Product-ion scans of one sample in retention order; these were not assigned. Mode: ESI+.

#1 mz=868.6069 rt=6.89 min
strong (>30%): 683.5955 868.5972
medium (5-30%): 727.5637 810.5952

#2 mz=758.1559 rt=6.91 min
strong (>30%): 184.0726 740.6020
medium (5-30%): 264.2675 560.5420 578.5518
weak (<5%): 124.9969 185.0781 548.5429 733.6161 739.6132 755.6055

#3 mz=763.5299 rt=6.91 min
strong (>30%): 184.0733 185.0761 186.0776
medium (5-30%): 761.1568
weak (<5%): 125.0001 187.0807 385.2731 386.2769

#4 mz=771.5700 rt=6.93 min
strong (>30%): 184.0724 760.5836
medium (5-30%): 573.5430 591.5524 599.5020 630.5461 723.4952 736.6105 753.6085 754.6120 761.5829
weak (<5%): 146.9798 185.0750 262.2520 263.2554 561.5492 572.5342 574.5556 577.5148 590.5517 609.5615 628.5300 629.5398

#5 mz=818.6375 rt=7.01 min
strong (>30%): 633.5812 760.5845
medium (5-30%): 184.0732 677.5498

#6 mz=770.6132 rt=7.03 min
strong (>30%): 629.5405
medium (5-30%): 184.0730 342.3083 627.5325 628.5369
weak (<5%): 341.3044 343.3112

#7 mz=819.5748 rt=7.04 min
strong (>30%): 634.5828 761.5864
medium (5-30%): 184.0724 678.5508 760.5804
weak (<5%): 185.0764 633.5803

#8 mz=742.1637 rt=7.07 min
strong (>30%): 562.5546 724.6100
medium (5-30%): 264.2701 278.2823 282.2767 544.5385 550.5554 580.5748 601.5053 601.5208 627.5234 627.5449 725.5206
weak (<5%): 184.0736 252.2594 278.2988 341.2995 421.2478 532.5424 544.5558 546.5806 580.5488 601.5431 724.6500

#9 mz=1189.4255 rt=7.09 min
strong (>30%): 1183.7200
medium (5-30%): 1087.6798 1120.6943 1121.0269 1178.0455 1184.0541
weak (<5%): 289.1521 402.2321 588.3109 614.3302 716.3596 803.4072 887.5740 915.5199 937.1170 937.6110 993.6462 994.1561 1014.5640 1015.5571 1050.6947 1088.0190 1116.5923 1117.6031 1120.3665 1124.2113 1139.6998 1173.2468 1173.7532 1173.8010 1177.7046 1178.3940 1179.9465 1183.3871 1184.3959

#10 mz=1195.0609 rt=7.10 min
strong (>30%): 1183.7192
medium (5-30%): 1087.6652 1120.6953 1121.0190 1178.0447 1183.3888 1184.0576 1189.3971 1195.0712
weak (<5%): 289.1508 402.2316 588.3095 937.1165 937.6170 993.6505 994.1512 1014.5530 1049.9712 1050.1755 1050.6907 1088.0280 1120.3478 1124.2172 1139.6991 1140.0475 1173.2645 1173.7584 1177.7086 1178.3750 1184.3828 1189.7266

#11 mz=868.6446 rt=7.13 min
strong (>30%): 683.5947 810.5994
medium (5-30%): 184.0719

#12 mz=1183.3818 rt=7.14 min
strong (>30%): 1183.3761
medium (5-30%): 993.6541 1087.3372 1120.3568 1120.6925 1173.2487 1177.7057
weak (<5%): 184.0777 289.1499 614.3273 713.4066 803.3889 803.4145 808.5918 826.4779 831.0067 831.0426 887.5671 888.0560 902.4758 937.0942 937.1296 994.1430 1014.5688 1015.5811 1050.1769 1050.7094 1087.6381 1087.6786 1123.7361 1139.3607 1173.7554 1177.3835 1178.0311 1178.0668 1179.5780

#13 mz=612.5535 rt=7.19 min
strong (>30%): 59.0624 313.2776 339.2904 577.5163 594.5727
medium (5-30%): 60.0647 253.2747 264.2732 265.2725 341.3050 535.5255 536.5306 553.5356 564.5629 576.5638 595.5402
weak (<5%): 219.2048 254.2811 266.2720 282.2763 521.3926 576.5803 576.5903 577.5654 595.5250

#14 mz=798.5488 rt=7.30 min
strong (>30%): 600.5703 618.5811 780.6341
medium (5-30%): 262.2526 264.2682 588.5739 636.5931 798.5371
weak (<5%): 184.0727 252.2677 290.2832 602.5891 657.5752 755.4933

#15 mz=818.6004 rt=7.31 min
strong (>30%): 633.5807 760.5845 818.6047
medium (5-30%): 184.0727
weak (<5%): 638.6042 656.6208 731.5589 759.6391

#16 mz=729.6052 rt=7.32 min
strong (>30%): 339.2885 340.2922 390.2754 391.2793 588.5408
medium (5-30%): 265.2526 266.2556 292.2995 293.3035 305.2838 306.2874 462.2976 463.3015 464.3130 465.3169 570.5327 587.5388 711.5501 727.2374
weak (<5%): 95.0865 109.1017 121.1016 135.1170 149.1325 247.2420 248.2457 287.2732 288.2769 308.2948 309.2974 310.3100 338.2146 419.2515 420.2576 446.3024 447.3058

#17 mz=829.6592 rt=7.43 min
strong (>30%): 771.6072
medium (5-30%): 184.0738 605.5468 649.6405 728.5566 811.6840
weak (<5%): 264.2670 265.2740 337.2697 339.2866 339.3008 390.2752 392.2929 587.5209 605.5903 631.5919 632.6119 648.6368 649.6032 667.6301 667.6551 686.6130 686.6414 738.6233 746.5936 766.6484 769.4940 769.5707 770.4919 770.5823 770.6179 784.6647 794.6474 794.6711 811.7471 812.6529

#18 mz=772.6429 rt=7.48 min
strong (>30%): 184.0732 631.5665
medium (5-30%): 754.6209
weak (<5%): 592.5738 770.1517

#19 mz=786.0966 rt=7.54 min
strong (>30%): 184.0730
medium (5-30%): 605.6062 623.6132 767.6411 768.6378 783.6251
weak (<5%): 125.0026 185.0782 262.2531 263.2575 264.2642 588.5560 606.5811 726.5266 761.6369 767.6748 782.5540 783.1481

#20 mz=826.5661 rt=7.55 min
strong (>30%): 646.6108 664.6237 791.6562 809.6655 826.5709
medium (5-30%): 628.6009 629.6043 767.4952 808.6673
weak (<5%): 184.0730 264.2701 265.2698 284.2939 610.6044 611.5958 647.6205 766.5017 790.6585

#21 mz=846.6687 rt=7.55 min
strong (>30%): 661.6118 788.6153
medium (5-30%): 184.0727

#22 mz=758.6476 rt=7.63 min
strong (>30%): 578.5853 596.5966 758.6397
medium (5-30%): 184.0727
weak (<5%): 266.2851 284.2943 302.3044 312.3259 560.5676 740.6400

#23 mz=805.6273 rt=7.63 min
strong (>30%): 184.0732 392.2932 413.3055 414.3086 664.5753 747.6103
medium (5-30%): 143.1188 143.1542 393.2974 606.5468 690.6529 787.5848 788.6246
weak (<5%): 308.3094 536.3119 537.3221 606.5732 620.5784 626.6057 663.5588 787.6646 803.0778

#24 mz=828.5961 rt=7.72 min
strong (>30%): 648.6240 666.6396 810.6727
medium (5-30%): 629.6027 630.6113 647.6163 649.6325 768.5238 811.6891
weak (<5%): 264.2686 265.2722 266.2743 282.2773 618.6113 628.6061 631.6224 632.6198 646.6160 769.5123 770.5995 785.5399 808.6809 809.6769

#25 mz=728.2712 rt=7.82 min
strong (>30%): 339.2913 390.2794
medium (5-30%): 265.2492 392.3008 462.2736 587.5344 587.5724
weak (<5%): 264.2724 292.2963 462.3061 613.5001 710.5526

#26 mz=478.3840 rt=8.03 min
strong (>30%): 88.1123 478.3855
medium (5-30%): 396.4279 443.2657
weak (<5%): 167.9948 297.1939 396.4083

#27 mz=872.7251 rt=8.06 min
strong (>30%): 814.6863 872.7335
medium (5-30%): 184.0725 687.6284
weak (<5%): 59.0635 633.6450 634.6360 651.6403 652.6489 796.6718 812.5493 812.6608 813.6837 855.6915

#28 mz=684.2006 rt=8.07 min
strong (>30%): 684.2021
medium (5-30%): 341.0211 355.0720 429.0899
weak (<5%): 147.0634 207.0271 221.0822 223.0678 267.0053 281.0515 295.1011 326.9658 371.1030 400.9813 400.9974 415.0317 427.7100 445.1119 474.9964 651.1624 666.6466 682.0087

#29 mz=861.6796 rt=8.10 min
strong (>30%): 861.6788
medium (5-30%): 676.6283 678.6143 802.6079
weak (<5%): 184.0739 634.6049 662.6088 675.6251 774.6027 803.6389

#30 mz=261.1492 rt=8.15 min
strong (>30%): 98.9755 99.9758 160.0396
medium (5-30%): 140.0068 141.0039 141.0366 158.9949 159.0403 181.1566

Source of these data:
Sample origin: Mus musculus
Sample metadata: strain: C57BL/6; treatment: high-fat diet plus streptozotocin; material: sciatic nerve; time: 24 weeks of age
Title: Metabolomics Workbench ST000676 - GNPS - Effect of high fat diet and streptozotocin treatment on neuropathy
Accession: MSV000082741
